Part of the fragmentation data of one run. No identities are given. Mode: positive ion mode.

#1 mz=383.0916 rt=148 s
mz,intensity
123.0473,7
183.0729,10
185.0420,28
221.0422,19
283.0101,8
383.0921,100

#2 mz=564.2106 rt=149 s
mz,intensity
86.0064,9
132.0114,46
187.1118,4
189.1272,12
199.1114,10
217.1221,30
227.1060,3
259.0781,5
348.1261,100

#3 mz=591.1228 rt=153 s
mz,intensity
98.9757,57
112.9913,14
124.9911,24
143.0014,66
158.9964,64
161.0120,22
182.9963,15
185.0120,54
201.0071,68
203.0234,19
219.0174,100
245.0331,15
273.0273,41
347.0648,31
399.0601,31
417.0697,14
527.1051,14
545.1155,24

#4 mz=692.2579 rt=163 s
mz,intensity
85.0289,5
122.0272,36
199.1116,43
201.1274,4
229.1220,100
350.1420,17
450.1798,4

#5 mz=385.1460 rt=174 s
mz,intensity
86.0968,3
116.0708,2
161.0936,11
167.0696,8
177.0539,3
181.0487,2
187.1106,4
191.0691,4
200.1158,2
203.0525,49
205.0835,69
212.0711,3
215.1063,2
217.1220,3
218.1258,4
240.0644,2
367.1358,4
385.1441,100

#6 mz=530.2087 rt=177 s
mz,intensity
85.0289,5
122.0272,28
127.0390,3
199.1116,53
201.1273,12
211.1116,9
213.1270,4
217.1223,6
219.1378,11
229.1221,100
231.1374,5
247.1326,28
265.1426,4
350.1418,10

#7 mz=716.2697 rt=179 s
mz,intensity
76.0219,25
79.8815,5
116.0170,16
140.0676,5
144.0112,18
151.9350,5
162.0218,65
179.0483,69
181.8259,6
195.0657,10
199.1116,67
229.1222,100
231.0429,7
233.0599,16
257.0996,6
287.1097,12
308.0910,10
407.1637,15

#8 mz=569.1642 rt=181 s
mz,intensity
140.0691,6
181.0500,8
195.0648,13
196.0696,7
197.0714,8
211.0976,7
240.1127,7
251.1049,7
253.1193,37
270.1221,49
271.1301,100
327.1198,64
341.1357,48
357.1304,71
415.1707,20
431.1671,44
433.1805,13
481.1483,18

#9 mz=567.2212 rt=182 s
mz,intensity
133.0648,10
177.0547,10
195.0651,100
567.2260,33

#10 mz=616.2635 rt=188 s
mz,intensity
107.0497,9
145.0648,15
167.0702,76
173.0596,66
187.0752,10
190.0622,16
205.0857,100
217.0858,56
219.1016,13
229.1225,21
231.1007,16
235.0961,18
247.0964,14
249.1119,36
265.1067,20
330.1092,23
383.1484,44
401.1581,16

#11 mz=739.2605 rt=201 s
mz,intensity
173.0573,20
181.0496,6
187.1128,6
197.8692,4
201.1277,12
202.1313,6
208.1414,5
217.0468,20
219.1385,12
220.1421,9
247.1329,10
256.0393,5
259.0576,12
345.0938,9
361.0925,7
426.7020,4
578.5490,5
739.2563,100

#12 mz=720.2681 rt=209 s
mz,intensity
173.1324,4
183.1168,5
186.1038,5
196.0878,3
199.1116,51
201.1272,15
208.0966,5
211.1116,23
213.1273,4
229.1221,100
231.1373,3
247.1327,15

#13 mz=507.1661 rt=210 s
mz,intensity
151.0386,2
177.0549,3
195.0656,6
251.1043,6
253.1196,24
255.1351,3
270.1217,11
271.1308,8
301.0859,4
327.0628,3
327.1019,48
345.1117,10
403.1716,4
415.1721,2
417.1874,9
433.1826,55
439.2304,3
507.1654,100

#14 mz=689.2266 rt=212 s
mz,intensity
177.0542,5
195.0653,5
265.1095,6
272.0897,6
297.1001,5
327.1582,4
387.1804,17
451.1432,100
625.1755,44
651.2895,3
657.2067,21

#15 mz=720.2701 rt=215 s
mz,intensity
105.0701,4
140.0469,4
151.0757,3
155.0703,5
165.0911,13
177.0543,6
181.0494,100
193.0860,4
199.0599,14
199.1124,4
211.0959,36
229.1230,5
325.0932,4
343.1022,7

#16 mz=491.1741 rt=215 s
mz,intensity
105.0705,6
133.0648,19
145.0287,6
177.0544,31
195.0649,92
229.1220,3
251.1039,15
254.1281,4
255.1345,8
269.1145,11
281.1156,4
311.1232,9
329.1199,6
413.1603,3
417.1879,100
431.1675,29

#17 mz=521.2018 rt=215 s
mz,intensity
97.0290,2
109.1017,2
119.0855,2
121.1015,2
145.0285,2
145.1019,2
159.1172,2
161.1323,2
177.0547,10
195.0655,2
201.1639,2
202.1673,3
220.1771,2
273.1457,6
435.1987,15
459.1971,5
477.2090,55
521.1991,100

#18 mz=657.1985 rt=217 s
mz,intensity
85.0288,5
131.9198,4
137.0602,4
145.0286,12
163.0392,11
165.0912,9
177.0545,52
178.0576,24
195.0647,37
260.1717,4
265.1094,11
297.1015,4
327.1591,8
387.1814,18
391.1209,6
451.1427,100
625.1752,42
657.1978,8

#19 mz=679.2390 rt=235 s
mz,intensity
105.0702,4
133.0648,14
137.0596,6
175.0755,6
177.0544,13
195.0650,100

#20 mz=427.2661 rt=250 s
mz,intensity
161.0238,3
175.0391,3
175.0731,2
189.0543,6
193.0495,4
198.0294,4
202.0602,5
203.0678,55
207.0651,3
229.0470,5
303.0659,2
349.1055,4
353.1348,5
367.0801,2
377.1011,5
381.1332,4
409.1269,11
427.2660,100

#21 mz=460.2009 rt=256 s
mz,intensity
81.0704,6
123.1171,5
131.0491,7
147.0441,13
159.0440,30
175.0386,31
177.0543,9
189.0543,29
190.0620,19
191.0701,100
193.0495,29
207.0651,73
305.0801,6
319.0974,7
333.0749,6
347.0912,6
365.1014,20
397.1278,61

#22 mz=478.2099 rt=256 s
mz,intensity
147.0440,7
159.0439,21
175.0391,18
177.0543,6
189.0545,19
190.0624,13
191.0701,100
193.0497,21
205.0500,5
207.0650,62
271.0813,3
305.0790,3
347.0908,4
365.1022,19
397.1280,70
415.1379,30

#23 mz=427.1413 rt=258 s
mz,intensity
105.0702,9
133.0648,19
161.0596,100
189.0544,19
193.0857,8
207.0650,11
221.0806,63

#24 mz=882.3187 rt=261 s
mz,intensity
159.0439,11
189.0544,17
191.0701,70
365.1010,19
397.1275,100
415.1391,69
862.1149,5

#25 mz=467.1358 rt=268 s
mz,intensity
175.0729,3
197.0208,30
201.1640,3
203.0677,10
211.0368,3
229.0470,100
231.0638,5
259.0569,11
261.0733,53
263.0892,9
359.0896,4
391.1158,4
405.1306,5
423.1427,10
435.1077,9

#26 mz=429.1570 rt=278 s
mz,intensity
129.0334,6
159.0440,14
161.0596,31
165.0908,12
175.0388,20
189.0545,53
190.0623,98
191.0701,31
193.0858,24
207.0648,9
221.0806,100
277.0858,7
319.0961,8
337.1065,10
347.0912,16
365.1016,23
379.1177,7
397.1284,7

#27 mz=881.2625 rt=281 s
mz,intensity
213.0529,6
229.0468,100
231.0624,3
245.0778,18
391.1152,23
395.1417,3
409.1276,3
419.1070,5
423.1404,7
435.1047,5
437.1210,10
451.1340,30
469.1472,25

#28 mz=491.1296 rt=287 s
mz,intensity
175.0390,5
207.0653,18
208.0686,9
221.0182,54
253.0444,100
275.0670,7
303.0638,12
308.1000,7
325.0441,8
335.0892,8
335.1261,9
359.0885,7
363.1201,25
391.1144,18
396.1156,8
413.0954,9
427.0736,7
459.1031,6

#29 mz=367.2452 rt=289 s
mz,intensity
79.0550,5
132.8651,5
247.0768,8
255.1332,26
275.0696,12
275.9460,6
279.1005,9
299.1230,61
307.0959,12
335.0914,19
349.9341,6
367.2452,100

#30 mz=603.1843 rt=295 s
mz,intensity
91.0546,4
119.0860,4
131.0492,10
159.0439,68
175.0385,3
189.0543,10
191.0701,100
193.0505,3
207.0658,3
317.0801,4
603.1854,41

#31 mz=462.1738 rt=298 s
mz,intensity
133.0649,17
147.0439,16
161.0595,25
175.0387,27
193.0495,29
207.0650,100
237.0907,17
251.0692,10
265.0854,27
283.0966,10
293.0798,23
297.1116,29
307.0958,10
311.0908,15
325.1069,34
335.0905,8
353.1017,36
385.1277,13

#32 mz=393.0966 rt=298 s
mz,intensity
108.9393,3
113.8869,3
281.2364,4
298.0783,4
305.0809,13
333.0755,8
361.0687,18
393.0959,100

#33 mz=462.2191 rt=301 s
mz,intensity
133.0645,8
147.0440,13
161.0597,10
175.0389,28
193.0494,24
207.0650,100
237.0908,8
251.0696,4
265.0853,12
283.0967,5
293.0805,15
297.1118,13
307.0961,6
311.0908,7
325.1064,21
353.1014,30
357.1339,6
385.1270,9

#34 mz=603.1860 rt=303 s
mz,intensity
131.0491,6
140.0685,3
159.0441,48
175.0385,4
189.0548,11
190.0624,4
191.0702,100
192.0749,5
193.0496,7
193.0761,3
207.0659,10
259.0755,8
275.0675,3
287.0701,5
303.0644,4
317.0797,7
365.1055,4
603.1854,15

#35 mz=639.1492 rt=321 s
mz,intensity
210.1161,4
220.0099,4
227.0310,69
228.0389,91
229.0471,100
229.0683,6
266.9722,4
401.2161,5
433.0906,9

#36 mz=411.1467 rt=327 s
mz,intensity
121.0648,4
131.0492,5
159.0439,45
189.0545,67
191.0701,100
203.0690,3
205.0491,8
206.0575,9
411.1441,5

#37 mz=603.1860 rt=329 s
mz,intensity
119.0858,4
131.0494,3
159.0440,35
189.0544,24
191.0702,100
259.0761,4
317.0793,3
365.1023,10
397.1271,9

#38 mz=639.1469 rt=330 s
mz,intensity
227.0311,64
228.0390,80
229.0470,100
433.0875,19

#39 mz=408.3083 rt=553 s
mz,intensity
81.0191,86
94.0266,34
108.0426,9
122.0579,8
136.0737,10
150.0888,18
164.1049,21
178.1210,16
192.1363,12
206.1156,6
206.1524,15
220.1683,5
221.1761,18
236.1623,7
248.1614,5
250.1776,100
266.1724,21
393.3841,5

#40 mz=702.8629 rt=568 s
mz,intensity
90.9771,53
158.9640,61
226.9285,5
226.9512,100
362.9269,14

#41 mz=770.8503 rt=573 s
mz,intensity
90.9771,59
130.8927,3
158.9639,72
226.9513,100
349.3083,3
362.9260,12
430.9158,5
672.5696,4

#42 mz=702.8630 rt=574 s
mz,intensity
90.9771,53
158.9640,62
226.9513,100
362.9265,14

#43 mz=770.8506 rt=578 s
mz,intensity
90.9771,52
158.9640,67
226.9512,100
294.9397,4
362.9263,13
430.9121,6

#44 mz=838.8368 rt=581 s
mz,intensity
90.9771,49
158.9640,65
226.9512,100
294.9387,4
362.9259,17
430.9135,9

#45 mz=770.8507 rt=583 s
mz,intensity
90.9771,60
158.9639,63
226.9511,100
294.9377,3
362.9258,14
430.9127,7

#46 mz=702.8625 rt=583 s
mz,intensity
90.9771,54
158.9640,64
226.9512,100
294.9384,3
362.9261,13

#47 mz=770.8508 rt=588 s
mz,intensity
90.9771,52
158.9639,66
226.9513,100
362.9258,14
430.9161,6

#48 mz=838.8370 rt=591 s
mz,intensity
90.9771,41
158.9640,59
226.9284,5
226.9512,100
362.9253,19
430.9156,10

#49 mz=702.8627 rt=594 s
mz,intensity
90.9771,51
158.9640,63
226.9513,100
294.9400,4
362.9256,16

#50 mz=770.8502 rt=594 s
mz,intensity
90.9771,53
158.9640,63
226.9513,100
362.9264,15
430.9122,6

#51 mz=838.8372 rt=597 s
mz,intensity
90.9771,45
158.9640,59
226.9512,100
362.9257,17
430.9148,9

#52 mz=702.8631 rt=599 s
mz,intensity
90.9771,48
158.9640,67
226.9513,100
294.9383,3
362.9259,12

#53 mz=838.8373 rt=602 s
mz,intensity
90.9770,41
158.9640,54
226.9513,100
362.9262,15
430.9119,11

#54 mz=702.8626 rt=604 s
mz,intensity
90.9771,57
158.9640,67
226.9513,100
362.9261,12

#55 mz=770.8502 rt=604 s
mz,intensity
90.9771,49
158.9640,63
226.9514,100
362.9266,15
430.9147,6

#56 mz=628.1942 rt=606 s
mz,intensity
91.0579,31
114.0737,4
149.0449,12
167.0555,9
223.0635,52
225.0428,34
227.0217,8
268.9780,18
281.0508,11
285.0094,61
299.0614,38
341.0175,5
355.0697,100
359.0282,20
371.1010,16
373.0805,4
429.0891,7

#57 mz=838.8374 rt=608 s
mz,intensity
90.9771,45
158.9639,61
226.9513,100
294.9388,4
362.9251,19
430.9162,10

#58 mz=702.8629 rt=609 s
mz,intensity
90.9771,48
158.9641,65
226.9514,100
362.9261,14

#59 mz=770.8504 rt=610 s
mz,intensity
90.9771,47
158.9641,62
226.9513,100
362.9261,14
430.9130,5

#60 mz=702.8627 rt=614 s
mz,intensity
90.9771,58
158.9640,68
226.9513,100
362.9259,14

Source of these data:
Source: Stachytarpheta cayennensis
Instrument: Q Exactive
Latitude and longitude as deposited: 21.63 N, 158.05 W
Extract: methanol-water (4:1)
Material: plant
Method: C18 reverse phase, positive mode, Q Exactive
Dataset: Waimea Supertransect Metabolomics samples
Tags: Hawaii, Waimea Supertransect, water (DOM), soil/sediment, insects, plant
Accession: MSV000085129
